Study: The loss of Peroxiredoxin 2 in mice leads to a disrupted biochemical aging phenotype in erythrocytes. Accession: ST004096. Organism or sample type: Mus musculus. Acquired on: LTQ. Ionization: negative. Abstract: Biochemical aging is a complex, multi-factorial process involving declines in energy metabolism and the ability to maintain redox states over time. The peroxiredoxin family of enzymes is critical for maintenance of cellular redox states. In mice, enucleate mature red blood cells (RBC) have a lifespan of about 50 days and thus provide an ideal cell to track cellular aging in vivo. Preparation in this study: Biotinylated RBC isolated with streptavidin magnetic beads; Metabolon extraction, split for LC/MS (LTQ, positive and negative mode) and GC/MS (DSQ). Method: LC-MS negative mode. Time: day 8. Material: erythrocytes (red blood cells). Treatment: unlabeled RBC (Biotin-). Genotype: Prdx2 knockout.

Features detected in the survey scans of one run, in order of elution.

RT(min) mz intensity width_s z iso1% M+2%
0.13 316.5 1.5e3 13 - - -
0.21 246.5 1.1e3 4 - - -
0.22 262.9 9.6e2 3 - - -
0.23 222.8 3.9e3 19 - - -
0.23 271.2 1.0e3 7 - - -
0.25 258.9 1.2e3 6 - - -
0.25 351.0 1.0e3 2 - - -
0.27 244.1 1.1e3 4 - - -
0.29 224.3 1.0e3 5 - - -
0.30 338.7 1.2e3 6 - - -
0.34 328.4 1.2e3 3 - - -
0.37 222.3 1.8e3 10 - - -
0.40 271.1 1.2e3 6 - - -
0.40 328.5 9.4e2 4 - - -
0.43 280.4 1.1e3 4 - - -
0.47 237.0 9.9e2 8 - - -
0.48 195.0 2.9e3 10 - - -
0.49 316.7 1.8e3 7 - - -
0.50 120.4 5.0e3 8 - - -
0.53 552.8 1.4e3 2 - - -
0.54 389.0 1.8e3 2 - - -
0.54 311.2 1.3e3 2 - - -
0.55 796.4 2.9e3 2 - - -
0.55 194.2 2.0e3 8 - - -
0.55 805.2 1.7e3 2 - - -
0.56 189.2 3.3e3 12 - - -
0.56 604.7 2.4e3 2 - - -
0.56 369.0 1.4e3 4 - - -
0.57 309.0 3.1e3 3 - - -
0.57 456.7 2.9e3 2 - - -
0.57 364.2 2.2e3 4 - - -
0.57 716.3 1.9e3 1 - - -
0.57 324.9 1.1e3 4 - - -
0.57 636.4 9.4e2 3 - - -
0.57 371.0 7.3e3 2 1 8 -
0.57 376.8 6.6e3 2 - - -
0.57 422.2 6.4e3 3 1 16 17
0.57 212.5 4.7e3 3 - - -
0.57 432.8 4.3e3 2 - - -
0.57 483.0 3.7e3 2 - - -
0.57 464.0 2.0e3 3 - - -
0.57 334.9 1.7e3 1 - - -
0.58 173.1 1.3e4 3 - - -
0.58 275.0 5.8e3 4 1 11 -
0.58 522.1 4.8e3 5 - - -
0.58 260.6 3.5e3 3 - - -
0.58 579.1 2.7e3 3 - - -
0.58 286.1 2.2e3 4 - - -
0.58 296.2 1.6e3 4 - - -
0.58 280.6 1.5e3 3 - - -
0.59 403.2 3.2e3 2 - - -
0.59 262.3 1.9e3 2 - - -
0.59 316.5 1.3e3 4 - - -
0.59 333.5 1.1e3 6 - - -
0.59 476.7 9.4e2 3 - - -
0.60 289.0 1.2e4 4 - - -
0.60 354.1 1.1e4 4 - - -
0.60 338.1 8.0e3 2 - - -
0.60 210.2 4.1e3 3 - - -
0.60 436.8 3.9e3 3 - - -
0.60 580.1 2.1e3 3 - - -
0.60 349.1 1.6e3 3 - - -
0.60 313.3 1.5e3 2 - - -
0.60 244.6 1.4e3 3 - - -
0.60 268.2 1.2e3 6 - - -
0.60 580.8 1.1e3 2 - - -
0.60 310.9 1.0e3 4 - - -
0.60 237.1 9.5e2 2 - - -
0.60 846.1 9.4e2 4 - - -
0.60 134.2 1.3e4 5 - - -
0.60 364.7 1.1e4 3 - - -
0.60 560.4 8.9e3 1 - - -
0.60 386.8 6.5e3 3 1 16 -
0.60 650.7 4.1e3 4 - - -
0.60 372.9 3.8e3 2 - - -
0.60 576.5 3.6e3 1 - - -
0.60 782.3 3.0e3 3 - - -
0.60 273.0 2.2e3 2 - - -
0.60 656.3 2.1e3 3 - - -
0.60 480.3 2.1e3 3 - - -
0.60 534.7 1.9e3 2 - - -
0.60 470.5 1.7e3 2 - - -
0.60 308.1 1.4e3 2 - - -
0.60 555.9 1.3e3 4 - - -
0.60 631.8 1.2e3 2 - - -
0.60 790.8 1.1e3 2 - - -
0.60 584.1 9.4e2 4 - - -
0.61 562.4 1.1e4 2 - - -
0.61 478.6 9.2e3 3 - - -
0.61 392.7 8.6e3 3 - - -
0.61 552.7 7.0e3 3 - - -
0.61 382.8 6.0e3 4 - - -
0.61 451.7 5.6e3 3 1 47 -
0.61 484.7 5.2e3 2 - - -
0.61 660.3 5.1e3 2 - - -
0.61 522.8 5.1e3 2 - - -
0.61 285.0 4.4e3 5 - - -
0.61 214.3 3.9e3 4 - - -
0.61 650.4 3.9e3 3 - - -
0.61 647.5 3.2e3 2 - - -
0.61 500.7 2.9e3 2 - - -
0.61 674.5 2.9e3 2 1 42 -
0.61 582.5 2.8e3 2 - - -
0.61 828.4 1.9e3 3 - - -
0.61 330.6 1.7e3 5 - - -
0.61 358.1 1.7e3 4 - - -
0.61 714.7 1.5e3 2 1 59 -
0.61 680.8 1.5e3 2 - - -
0.62 122.3 1.1e4 3 - - -
0.62 114.3 7.5e3 4 - - -
0.62 402.5 5.6e3 3 - - -
0.62 683.5 4.3e3 3 - - -
0.62 232.0 3.2e3 2 - - -
0.62 404.5 2.9e3 3 - - -
0.62 748.2 2.8e3 3 - - -
0.62 549.7 2.4e3 4 - - -
0.62 839.8 2.1e3 2 - - -
0.62 287.1 1.5e3 8 - - -
0.62 236.1 1.4e3 5 - - -
0.62 526.7 1.4e3 3 - - -
0.62 627.8 1.3e3 2 - - -
0.62 701.5 9.7e3 2 1 12 -
0.62 328.4 5.2e3 2 - - -
0.62 799.1 3.5e3 1 - - -
0.62 335.4 2.8e3 3 - - -
0.62 431.9 2.3e3 3 - - -
0.62 588.5 1.8e3 2 - - -
0.62 744.7 1.6e3 3 - - -
0.62 649.6 1.4e3 3 - - -
0.62 677.7 1.1e3 2 - - -
0.62 896.8 1.1e3 3 - - -
0.62 414.9 9.5e2 3 - - -
0.63 243.2 6.4e3 3 - - -
0.63 531.5 3.0e3 1 - - -
0.63 621.6 2.6e3 1 - - -
0.63 781.4 1.2e3 3 - - -
0.63 770.7 1.1e3 3 - - -
0.63 337.1 1.0e3 2 - - -
0.64 710.8 8.4e3 2 - - -
0.64 808.7 4.6e3 1 - - -
0.64 807.8 4.2e3 2 - - -
0.64 235.1 2.5e3 2 - - -
0.64 274.0 2.1e3 4 - - -
0.64 176.3 8.3e3 5 - - -
0.64 238.0 5.6e3 3 - - -
0.64 315.9 5.3e3 2 - - -
0.64 178.1 4.8e3 4 - - -
0.64 293.9 4.2e3 3 - - -
0.64 290.2 2.8e3 2 - - -
0.64 226.0 2.2e3 2 - - -
0.65 291.1 1.2e4 6 - - -
0.65 170.0 1.1e4 2 - - -
0.65 131.2 9.8e3 11 - - -
0.65 148.1 8.7e3 3 - - -
0.65 307.1 3.7e3 2 - - -
0.65 128.1 3.4e3 3 - - -
0.65 278.8 1.9e3 2 - - -
0.66 140.2 1.3e4 3 - - -
0.66 511.3 8.6e3 2 - - -
0.66 521.4 7.7e3 2 - - -
0.66 405.1 5.7e3 1 - - -
0.66 592.0 2.4e3 2 - - -
0.67 211.0 1.1e4 2 - - -
0.67 218.2 1.0e4 6 - - -
0.67 286.8 1.3e4 2 - - -
0.67 415.9 1.3e4 3 - - -
0.67 543.5 6.7e3 2 - - -
0.68 380.7 1.3e4 2 - - -
0.68 227.0 1.3e4 3 - - -
0.68 640.2 1.3e4 3 - - -
0.68 653.1 1.3e4 3 - - -
0.68 522.8 1.2e4 4 - - -
0.68 761.3 1.2e4 1 - - -
0.68 704.7 1.1e4 2 - - -
0.68 619.3 1.0e4 3 - - -
0.68 531.3 1.0e4 1 - - -
0.68 403.7 8.8e3 2 - - -
0.68 342.8 8.3e3 2 - - -
0.68 348.8 7.7e3 2 - - -
0.69 657.6 1.4e4 4 - - -
0.69 694.2 1.4e4 5 - - -
0.69 695.4 1.3e4 3 - - -
0.69 680.5 1.3e4 2 - - -
0.69 422.8 1.3e4 2 - - -
0.69 672.5 1.3e4 2 - - -
0.69 648.9 1.3e4 4 - - -
0.69 569.6 1.2e4 5 - - -
0.69 629.1 1.2e4 3 - - -
0.69 782.1 1.2e4 5 - - -
0.69 889.7 1.2e4 3 - - -
0.69 779.7 1.2e4 4 - - -
0.69 644.1 1.2e4 6 - - -
0.69 327.0 1.2e4 6 - - -
0.69 104.3 1.2e4 3 - - -
0.69 242.9 1.1e4 2 - - -
0.69 903.4 1.1e4 3 - - -
0.69 378.8 9.8e3 5 - - -
0.69 825.1 8.3e3 3 - - -
0.69 906.7 7.6e3 3 - - -
0.69 294.8 1.3e4 4 - - -
0.69 813.7 1.3e4 3 1 82 -
0.69 546.8 1.3e4 4 - - -
0.69 827.8 1.3e4 4 - - -
0.69 686.8 1.3e4 2 - - -
0.69 696.3 1.3e4 3 - - -
0.69 591.1 1.2e4 4 - - -
0.69 685.0 1.2e4 4 - - -
0.69 340.2 1.2e4 4 - - -
0.69 762.8 1.2e4 3 - - -
0.69 116.2 1.2e4 5 - - -
0.69 855.4 1.1e4 3 - - -
0.69 541.6 1.1e4 6 - - -
0.69 523.8 1.1e4 4 - - -
0.69 641.0 1.1e4 3 - - -
0.69 561.6 1.1e4 4 - - -
0.69 750.5 1.1e4 3 - - -
0.69 398.9 1.1e4 3 - - -
0.69 260.2 1.0e4 6 - - -
0.69 668.9 1.0e4 3 - - -
0.69 797.8 1.0e4 4 - - -
0.69 421.8 8.6e3 3 - - -
0.69 919.7 8.0e3 5 - - -
0.70 639.4 1.3e4 5 - - -
0.70 665.3 1.3e4 3 - - -
0.70 531.7 1.3e4 4 - - -
0.70 705.8 1.2e4 3 - - -
0.70 656.7 1.2e4 3 - - -
0.70 766.5 1.2e4 4 - - -
0.70 560.3 1.2e4 3 - - -
0.70 760.0 1.2e4 3 - - -
0.70 583.5 1.1e4 4 - - -
0.70 900.9 1.1e4 3 - - -
0.70 768.5 1.1e4 3 - - -
0.70 907.3 1.1e4 3 - - -
0.70 727.9 1.1e4 3 - - -
0.70 108.1 1.1e4 31 - - -
0.70 823.4 1.0e4 3 - - -
0.70 795.2 1.0e4 4 - - -
0.70 673.2 1.0e4 5 - - -
0.70 223.1 9.7e3 4 - - -
0.70 811.9 9.7e3 3 - - -
0.70 335.8 9.0e3 6 - - -
0.70 866.4 8.8e3 4 - - -
0.70 829.2 8.4e3 3 - - -
0.70 754.3 7.6e3 5 - - -
0.70 927.8 5.9e3 3 - - -
0.71 867.4 1.4e4 4 - - -
0.71 479.0 1.3e4 3 - - -
0.71 722.9 1.3e4 3 - - -
0.71 793.3 1.2e4 3 - - -
0.71 679.9 1.2e4 2 - - -
0.71 720.8 1.1e4 4 - - -
0.71 319.7 1.0e4 5 - - -
0.71 247.9 9.0e3 3 - - -
0.71 275.0 8.8e3 6 - - -
0.71 765.4 7.3e3 4 - - -
0.72 772.9 1.3e4 3 - - -
0.72 792.0 1.2e4 3 - - -
0.72 245.9 1.2e4 4 - - -
0.72 740.2 1.2e4 4 - - -
0.72 723.9 1.2e4 5 - - -
0.72 136.1 1.1e4 6 - - -
0.72 807.2 1.1e4 2 - - -
0.72 175.1 1.1e4 5 - - -
0.72 805.9 1.0e4 3 - - -
0.72 843.4 9.4e3 5 - - -
0.72 882.8 9.3e3 3 - - -
0.72 794.7 8.9e3 3 - - -
0.72 712.6 7.7e3 2 - - -
0.72 887.6 7.6e3 4 - - -
0.72 457.8 7.1e3 3 - - -
0.72 710.6 6.7e3 2 - - -
0.72 687.3 5.7e3 2 - - -
0.72 727.0 1.0e4 4 - - -
0.72 870.5 1.0e4 4 - - -
0.72 856.3 1.0e4 3 - - -
0.72 838.5 1.0e4 4 - - -
0.72 803.7 9.6e3 3 - - -
0.72 683.1 9.6e3 3 - - -
0.72 225.2 8.3e3 2 - - -
0.72 831.8 8.2e3 2 - - -
0.72 663.2 7.9e3 2 - - -
0.72 361.9 7.8e3 6 - - -
0.72 613.6 4.9e3 2 - - -
0.73 862.3 1.3e4 3 - - -
0.73 771.7 1.2e4 4 - - -
0.73 171.2 1.2e4 71 - - -
0.73 650.6 1.1e4 2 - - -
0.73 678.9 8.2e3 2 - - -
0.73 628.4 6.6e3 2 - - -
0.73 256.4 6.4e3 3 - - -
0.74 212.1 6.5e3 3 - - -
0.74 438.9 6.5e3 3 - - -
0.74 533.9 5.7e3 1 - - -
0.75 103.2 1.1e4 13 - - -
0.75 249.1 1.1e4 4 - - -
0.75 360.1 5.8e3 3 - - -
0.75 217.0 4.6e3 2 - - -
0.75 350.2 7.2e3 1 - - -
0.75 214.2 4.7e3 4 - - -
0.76 427.7 1.4e4 2 - - -
0.76 465.0 4.1e3 3 - - -
0.76 211.1 3.5e3 6 - - -
0.76 293.7 3.0e3 3 - - -
0.76 198.1 2.7e3 3 - - -
0.76 118.2 2.7e3 3 - - -
0.76 400.0 2.4e3 3 - - -
0.76 554.0 1.1e3 3 - - -
0.77 479.6 9.2e3 3 - - -
0.77 220.1 9.0e3 3 - - -
0.77 341.1 8.4e3 3 - - -
0.77 304.0 6.9e3 3 - - -
0.77 155.1 6.1e3 5 - - -
0.77 192.0 4.7e3 3 - - -
0.77 502.9 3.6e3 1 - - -
0.77 415.3 2.9e3 3 - - -
0.77 426.3 2.4e3 3 - - -
0.77 156.1 2.1e3 11 - - -
0.77 235.6 2.1e3 3 - - -
0.77 677.1 2.0e3 1 - - -
0.77 326.6 1.9e3 3 - - -
0.77 295.3 1.8e3 5 - - -
0.77 413.3 1.6e3 3 - - -
0.77 240.0 1.4e3 2 - - -
0.77 361.3 1.2e3 3 - - -
0.77 338.1 1.1e4 3 1 20 -
0.77 341.9 7.5e3 3 - - -
0.77 480.0 7.0e3 3 - - -
0.77 613.8 6.5e3 3 1 55 -
0.77 634.9 6.2e3 3 - - -
0.77 377.1 5.6e3 2 - - -
0.77 336.1 5.3e3 4 - - -
0.77 330.2 5.2e3 3 - - -
0.77 715.9 2.9e3 3 1 35 -
0.77 700.0 2.9e3 2 - - -
0.77 194.0 2.3e3 3 - - -
0.77 352.2 2.2e3 2 - - -
0.77 236.1 2.0e3 4 - - -
0.77 401.0 1.8e3 4 - - -
0.77 786.3 1.7e3 3 - - -
0.77 787.0 1.5e3 2 - - -
0.77 619.0 1.3e3 3 - - -
0.77 704.5 1.1e3 3 - - -
0.78 661.8 4.6e3 2 - - -
0.78 501.7 4.2e3 2 - - -
0.78 404.0 4.1e3 3 - - -
0.78 431.0 3.7e3 2 - - -
0.78 337.3 3.6e3 3 - - -
0.78 393.2 3.0e3 4 - - -
0.78 499.7 1.2e3 3 - - -
0.78 373.4 1.0e3 5 - - -
0.79 164.1 1.0e4 4 - - -
0.79 195.1 3.3e3 7 - - -
0.79 379.3 1.8e3 2 - - -
0.79 335.0 1.6e3 3 - - -
0.79 425.2 1.0e3 3 - - -
0.79 300.3 9.9e2 4 - - -
0.80 225.1 8.3e3 6 - - -
0.80 653.0 2.0e3 3 - - -
0.80 396.0 1.3e3 1 - - -
0.80 196.1 4.6e3 3 - - -
0.80 206.3 3.1e3 6 - - -
0.80 369.2 1.2e3 2 - - -
0.80 286.2 1.1e3 9 - - -
0.81 271.1 1.5e3 8 - - -
0.81 286.9 1.3e3 2 - - -
0.81 280.4 1.0e3 3 - - -
0.82 140.2 2.8e3 13 - - -
0.82 501.3 2.6e3 3 - - -
0.82 311.3 2.6e3 3 - - -
0.82 468.0 1.7e3 4 - - -
0.82 267.1 1.5e3 4 - - -
0.82 575.1 1.4e3 4 - - -
0.82 273.9 3.7e3 3 - - -
0.82 243.1 2.9e3 5 - - -
0.82 264.1 2.3e3 4 - - -
0.82 237.0 1.5e3 3 - - -
0.83 311.9 9.3e3 2 1 19 -
0.83 338.4 1.8e3 4 - - -
0.83 414.9 1.4e3 3 - - -
0.83 218.4 1.2e3 4 - - -
0.84 175.1 5.5e3 5 - - -
0.84 142.2 2.0e3 32 - - -
0.85 226.1 2.5e3 4 - - -
0.85 217.1 2.4e3 6 - - -
0.86 156.3 1.9e3 4 - - -
0.86 350.6 1.3e3 4 - - -
0.87 285.4 1.6e3 6 - - -
0.87 250.4 1.2e3 5 - - -
0.88 360.1 3.6e3 3 1 26 18
0.88 524.3 1.1e3 5 - - -
0.88 329.3 9.3e2 2 - - -
0.89 299.3 1.0e3 3 - - -
0.90 643.1 2.9e3 4 1 45 -
0.91 266.9 1.1e3 4 - - -
0.92 116.2 5.9e3 6 - - -
0.92 246.1 2.7e3 7 - - -
0.92 320.6 1.3e3 6 - - -
0.92 357.4 9.4e2 5 - - -
0.93 296.1 1.8e3 5 - - -
